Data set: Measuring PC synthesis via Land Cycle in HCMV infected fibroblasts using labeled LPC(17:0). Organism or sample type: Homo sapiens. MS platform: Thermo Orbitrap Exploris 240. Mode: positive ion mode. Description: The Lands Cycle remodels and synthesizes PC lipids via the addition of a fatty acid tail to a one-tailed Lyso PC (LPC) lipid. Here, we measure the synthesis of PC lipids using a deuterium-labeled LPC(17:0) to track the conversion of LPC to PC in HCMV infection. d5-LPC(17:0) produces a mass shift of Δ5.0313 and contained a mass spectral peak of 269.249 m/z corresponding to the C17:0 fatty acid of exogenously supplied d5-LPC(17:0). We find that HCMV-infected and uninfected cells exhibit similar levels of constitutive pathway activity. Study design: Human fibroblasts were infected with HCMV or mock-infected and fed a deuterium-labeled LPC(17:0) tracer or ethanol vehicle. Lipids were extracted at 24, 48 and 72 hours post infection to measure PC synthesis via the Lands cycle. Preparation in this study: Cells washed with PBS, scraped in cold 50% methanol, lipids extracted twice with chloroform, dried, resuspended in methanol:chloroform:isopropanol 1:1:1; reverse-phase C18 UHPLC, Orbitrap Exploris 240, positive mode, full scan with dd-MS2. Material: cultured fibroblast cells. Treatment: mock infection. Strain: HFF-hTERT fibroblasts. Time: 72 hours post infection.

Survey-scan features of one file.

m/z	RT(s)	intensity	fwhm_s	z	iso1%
726.4912	307	8.2e4	8	1	47
398.3346	307	6.0e4	14	-	-
700.2516	307	5.4e4	41	-	-
546.4000	307	5.3e4	4	-	-
379.2626	307	2.8e5	7	1	21
239.2369	307	1.3e5	7	-	-
650.4986	307	8.2e4	5	-	-
452.3945	307	6.9e4	7	-	-
582.3162	307	5.1e4	7	-	-
401.2446	308	3.0e5	7	1	15
374.3072	308	2.9e5	7	1	24
257.2475	308	1.8e5	7	-	-
369.2401	308	1.1e5	7	-	-
683.5425	308	1.0e5	6	1	63
397.2732	308	9.0e4	6	-	-
606.4725	308	7.3e4	5	-	-
378.2662	308	7.2e4	7	-	-
400.2483	308	5.9e4	7	-	-
441.2801	308	5.2e4	7	-	-
458.4012	308	5.0e4	6	-	-
423.2696	309	1.2e5	7	1	37
357.2807	309	1.2e5	7	-	-
686.5407	309	1.1e5	6	1	42
415.2367	309	9.0e4	7	-	-
422.2731	309	6.4e4	7	-	-
341.2684	309	6.4e4	16	-	-
537.5352	310	1.6e5	7	1	43
268.2633	310	1.3e5	7	-	-
457.3287	310	1.2e5	6	1	36
373.3108	310	8.4e4	7	-	-
417.3364	310	8.3e4	8	-	-
257.2110	310	7.7e4	6	-	-
304.2609	311	6.1e5	7	1	17
265.2525	311	4.1e5	8	1	24
546.3528	311	2.9e5	9	1	32
563.5507	311	2.0e5	6	1	31
247.2419	311	1.6e5	7	-	-
752.5062	311	1.3e5	7	1	40
642.5146	311	1.2e5	5	-	-
682.4650	311	1.2e5	8	1	43
506.3600	311	8.0e4	13	-	-
634.5377	311	6.8e4	4	-	-
680.4490	312	2.4e5	7	1	30
565.5664	312	1.3e5	7	1	40
286.3014	312	1.2e5	12	-	-
396.3471	312	5.3e4	16	-	-
720.4807	312	5.2e4	7	-	-
598.4885	312	1.3e5	5	1	31
434.3393	312	5.9e4	16	-	-
347.3155	312	5.7e4	6	-	-
702.4700	313	1.1e5	12	1	40
343.1692	313	6.2e4	10	1	35
621.3101	314	9.1e4	5	1	32
560.4154	314	7.1e4	4	-	-
704.4856	315	3.2e5	12	1	38
550.3867	315	1.8e5	10	1	31
554.4625	315	1.3e5	5	1	27
660.4680	316	6.5e4	4	-	-
429.0887	316	1.1e5	11	1	26
223.0636	316	7.5e4	10	-	-
374.2901	316	7.0e4	6	-	-
271.2824	316	6.0e4	9	-	-
359.0284	316	5.3e4	8	-	-
725.5201	316	4.9e4	7	2	93
415.1441	317	3.4e5	7	1	32
706.4649	317	1.4e5	7	1	39
708.4808	317	1.0e5	8	1	44
391.3418	318	3.2e5	6	1	26
270.2790	318	1.8e5	12	-	-
703.5380	318	1.3e5	12	1	42
726.4910	318	1.1e5	7	1	44
510.4364	318	7.6e4	6	-	-
703.5073	318	7.2e4	4	2	68
408.3684	318	7.0e4	7	-	-
410.3629	318	4.9e4	5	-	-
413.3237	319	6.6e5	6	1	21
258.2700	319	1.1e5	9	-	-
622.5150	319	8.3e4	21	-	-
696.4805	320	6.5e5	7	1	37
664.4545	320	3.3e5	9	1	40
681.4941	320	9.8e4	5	2	71
439.3204	320	8.6e4	7	1	34
718.4626	320	7.3e4	7	-	-
659.4813	321	1.9e5	5	2	48
383.3131	321	7.0e4	7	-	-
420.3452	321	6.2e4	21	-	-
678.4700	321	4.9e5	10	1	38
637.4680	321	1.3e5	5	2	95
466.3292	321	1.1e5	6	1	28
674.4835	321	1.1e5	4	-	-
488.3111	321	8.2e4	4	1	24
714.4700	321	7.2e4	10	1	48
356.3270	321	6.1e4	7	-	-
628.1945	322	2.8e5	5	1	46
487.4469	322	1.8e5	6	1	35
378.3091	322	8.2e4	5	-	-
774.5363	322	6.0e4	4	-	-
606.9698	322	5.4e4	3	-	-
615.4549	323	1.4e5	4	2	89
367.2817	323	1.2e5	7	1	22
327.2893	323	1.1e5	6	-	-
616.3970	323	5.6e4	5	-	-
398.3629	324	2.6e5	25	-	-
369.3474	324	1.1e5	6	-	-
345.2999	324	6.3e4	4	-	-
722.4961	325	5.1e5	7	1	41
690.4699	325	2.5e5	8	1	38
593.4420	325	1.6e5	4	2	74
419.2369	325	1.5e5	5	1	28
439.3393	325	1.5e5	6	1	33
635.3301	325	9.3e4	6	-	-
417.3574	325	5.8e4	5	-	-
481.3309	326	5.1e4	5	-	-
455.3343	326	3.6e5	6	1	24
571.4288	326	1.6e5	4	2	59
415.3418	327	1.7e5	6	1	35
296.2947	327	1.4e5	6	1	24
788.5519	327	8.9e4	3	-	-
399.3662	327	7.0e4	30	-	-
635.4888	327	6.9e4	7	2	70
372.3472	327	6.3e4	10	-	-
450.3789	327	6.0e4	5	-	-
651.5666	327	4.8e4	10	-	-
549.4157	328	9.5e4	6	2	62
465.4414	328	7.9e4	5	-	-
380.3522	328	7.1e4	25	1	30
888.6030	328	6.9e4	3	-	-
483.3467	329	1.2e5	31	-	-
363.2531	329	9.3e4	19	1	27
527.4026	329	7.1e4	7	2	73
283.2631	329	6.4e4	23	-	-
397.2917	329	5.4e4	11	-	-
339.2869	330	6.5e5	6	1	23
650.4388	330	3.5e5	7	1	35
337.2712	330	1.7e5	6	1	23
537.1916	330	1.3e5	5	1	29
317.3049	330	1.3e5	5	1	21
664.5094	330	1.1e5	5	2	57
309.2789	330	5.5e4	6	-	-
508.3759	330	9.3e4	15	-	-
505.3896	331	9.4e4	6	-	-
662.5000	331	9.2e4	8	-	-
258.2701	331	7.9e4	46	-	-
315.2317	331	4.9e4	4	-	-
567.5821	332	3.0e5	6	1	37
530.4203	332	1.2e5	12	1	28
902.6180	332	9.0e4	3	-	-
1002.6710	332	8.1e4	3	-	-
417.3363	332	6.4e4	8	-	-
693.5301	333	7.3e4	7	-	-
497.3816	333	4.9e4	17	-	-
437.3236	333	4.8e4	31	-	-
295.1943	334	2.1e5	6	-	-
551.4345	334	1.6e5	5	-	-
709.5930	334	1.3e5	5	1	47
313.2050	334	1.2e5	6	-	-
431.1691	334	1.2e5	7	-	-
301.2113	334	8.8e4	7	-	-
706.5012	334	6.9e4	11	-	-
499.1566	334	6.8e4	7	-	-
483.3765	334	6.0e4	4	-	-
696.5166	334	5.4e4	5	-	-
676.4542	335	3.4e5	8	1	39
209.1172	335	2.7e5	103	-	-
363.1818	335	1.4e5	4	-	-
641.4036	335	9.8e4	4	-	-
573.4162	335	9.3e4	5	-	-
226.2529	335	7.3e4	8	-	-
708.4802	335	7.3e4	4	-	-
363.2869	335	6.4e4	3	-	-
734.4958	335	5.0e4	12	-	-
355.2519	335	1.7e5	8	-	-
724.5117	335	1.6e5	12	-	-
664.5845	335	1.3e5	5	-	-
692.4852	335	8.1e4	15	-	-
311.1794	335	8.0e4	5	-	-
311.2944	335	7.7e4	25	-	-
679.5854	335	6.9e4	5	-	-
504.4430	335	6.0e4	6	-	-
406.2974	336	5.3e5	6	-	-
450.3044	336	4.9e5	5	1	22
365.3025	336	4.9e5	5	1	26
486.4323	336	4.3e5	6	1	35
444.3855	336	3.3e5	5	1	28
714.6222	336	2.9e5	4	1	49
446.3454	336	2.8e5	5	1	22
249.2576	336	2.7e5	4	-	-
449.3408	336	2.5e5	6	1	40
343.3205	336	2.3e5	5	-	-
774.5899	336	2.3e5	3	-	-
421.3096	336	2.2e5	5	1	29
653.5025	336	2.2e5	3	-	-
423.2677	336	2.1e5	6	-	-
495.3076	336	1.8e5	5	-	-
424.3080	336	1.7e5	5	-	-
445.3490	336	1.6e5	6	-	-
852.7257	336	1.2e5	4	-	-
384.3279	336	1.1e5	5	-	-
728.6382	336	1.1e5	3	-	-
464.2640	336	1.1e5	10	-	-
